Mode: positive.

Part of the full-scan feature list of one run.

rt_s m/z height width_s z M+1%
725 111.976 6.3e0 9 - -
727 137.973 2.3e1 11 - -
727 250.884 1.2e1 11 - -
727 255.250 5.1e0 9 - -
727 260.905 4.1e0 12 - -
728 186.989 2.6e1 15 - -
728 140.960 2.3e1 36 - -
728 143.001 2.1e1 23 - -
728 241.901 1.8e1 15 - -
728 185.930 1.0e1 7 - -
728 113.024 9.1e0 6 - -
729 158.973 3.3e1 26 - -
729 100.966 1.7e1 9 - -
729 118.970 9.1e0 9 - -
731 282.298 1.6e1 4 - -
731 181.939 1.5e1 29 - -
731 236.954 7.1e0 6 - -
731 133.941 5.5e0 9 - -
732 102.514 1.3e1 21 - -
732 223.081 9.1e0 10 - -
732 349.317 4.1e0 9 - -
733 135.981 2.8e1 5 - -
733 313.929 1.0e1 10 - -
734 496.367 1.3e1 6 - -
734 398.412 1.2e1 10 - -
734 108.916 5.1e0 12 - -
734 1910.104 3.0e0 7 - -
735 281.070 1.2e1 18 - -
735 189.944 7.5e0 8 - -
735 130.973 6.1e0 11 - -
736 314.914 7.1e0 8 - -
736 150.003 3.3e0 11 - -
738 139.997 2.7e1 5 - -
738 102.098 9.1e0 7 - -
739 101.079 2.5e1 26 - -
739 109.979 9.1e0 17 - -
739 100.219 5.1e0 12 - -
740 187.935 1.8e1 15 - -
740 454.406 8.1e0 7 - -
740 161.980 7.1e0 13 - -
